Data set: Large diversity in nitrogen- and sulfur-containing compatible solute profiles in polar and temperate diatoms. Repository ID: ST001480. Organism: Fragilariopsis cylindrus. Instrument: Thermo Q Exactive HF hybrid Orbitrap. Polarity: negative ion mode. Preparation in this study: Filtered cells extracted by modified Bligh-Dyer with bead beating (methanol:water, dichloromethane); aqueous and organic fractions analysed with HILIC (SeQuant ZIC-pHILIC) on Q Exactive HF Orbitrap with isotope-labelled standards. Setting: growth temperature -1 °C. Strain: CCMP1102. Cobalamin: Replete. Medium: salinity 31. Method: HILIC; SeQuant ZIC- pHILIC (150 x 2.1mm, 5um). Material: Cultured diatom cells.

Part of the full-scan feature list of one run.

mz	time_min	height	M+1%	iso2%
97.040	13.04	2.4e5	-	-
96.056	13.04	2.0e5	-	-
113.035	13.04	1.1e5	-	-
179.056	13.05	7.0e5	-	-
200.986	13.07	4.3e5	-	-
154.947	13.07	2.6e5	-	-
61.005	13.07	2.1e5	-	-
163.062	13.09	7.4e5	-	-
60.869	13.09	6.5e5	-	-
116.927	13.09	5.4e5	-	-
123.055	13.09	4.3e5	-	-
146.072	13.09	2.7e5	-	-
135.055	13.09	1.9e5	-	-
191.093	13.09	1.3e5	-	-
113.023	13.09	1.1e5	-	-
426.023	13.10	4.2e5	-	-
135.944	13.10	3.4e5	-	-
447.150	13.10	1.2e5	-	-
133.059	13.10	1.1e5	-	-
194.905	13.12	2.4e5	-	-
345.127	13.12	1.6e5	-	-
148.952	13.12	1.2e5	-	-
565.048	13.13	2.6e5	-	-
116.933	13.13	1.1e5	-	-
61.027	13.15	3.1e5	-	-
112.998	13.15	1.3e5	-	-
115.075	13.16	1.5e5	-	-
323.145	13.18	4.5e5	-	-
61.009	13.18	1.7e5	-	-
339.110	13.18	1.2e5	-	-
175.035	13.19	2.0e5	-	-
78.958	13.19	1.3e5	-	-
241.012	13.21	2.9e5	-	-
603.334	13.21	2.9e5	-	-
282.158	13.21	2.0e5	-	-
173.986	13.21	1.1e5	-	-
60.869	13.22	7.6e5	-	-
227.507	13.22	2.1e5	-	-
214.081	13.22	2.0e5	-	-
289.033	13.24	3.8e5	-	-
84.008	13.24	1.8e5	-	-
61.115	13.25	7.3e5	-	-
92.024	13.25	5.6e5	-	-
122.035	13.25	4.5e5	-	-
533.306	13.25	1.8e5	-	-
93.008	13.25	1.7e5	-	-
108.019	13.25	1.7e5	-	-
198.078	13.25	1.7e5	-	-
91.021	13.25	1.5e5	-	-
187.062	13.25	1.4e5	-	-
131.035	13.27	6.4e5	-	-
130.040	13.27	4.6e5	-	-
171.067	13.27	4.0e5	-	-
159.067	13.27	4.0e5	-	-
189.078	13.27	2.1e5	-	-
189.040	13.27	1.7e5	-	-
96.056	13.27	1.6e5	-	-
274.141	13.28	3.3e5	-	-
146.072	13.28	2.2e5	-	-
152.046	13.28	9.5e4	-	-
561.312	13.30	4.8e5	-	-
281.123	13.30	3.9e5	-	-
190.073	13.30	1.2e5	-	-
541.272	13.31	2.0e5	-	-
100.039	13.31	1.1e5	-	-
197.140	13.33	4.4e5	-	-
241.131	13.33	3.3e5	-	-
359.067	13.33	2.3e5	-	-
215.151	13.34	3.6e5	-	-
172.062	13.34	2.2e5	-	-
202.073	13.34	2.1e5	-	-
430.206	13.36	1.0e5	-	-
105.935	13.36	1.0e5	-	-
163.024	13.36	1.0e5	-	-
260.138	13.37	4.7e5	-	-
315.099	13.37	1.1e5	-	-
563.296	13.40	3.1e5	-	-
492.280	13.40	1.3e5	-	-
78.958	13.40	9.4e4	-	-
194.905	13.42	1.2e5	-	-
521.274	13.43	6.2e5	25	-
516.243	13.43	1.4e5	-	-
103.998	13.45	2.6e5	-	-
536.113	13.45	2.4e5	-	-
379.091	13.45	2.3e5	-	-
210.059	13.45	1.7e5	-	-
399.131	13.46	1.9e5	-	-
223.025	13.46	1.9e5	-	-
136.051	13.48	7.3e5	-	-
171.067	13.48	7.2e5	-	-
163.062	13.48	7.1e5	-	-
105.045	13.48	6.8e5	-	-
130.040	13.48	6.8e5	-	-
134.035	13.48	6.7e5	-	-
150.066	13.48	6.5e5	-	-
159.067	13.48	6.3e5	-	-
90.009	13.48	6.2e5	-	-
118.040	13.48	6.1e5	-	-
122.035	13.48	6.0e5	-	-
82.029	13.48	5.7e5	-	-
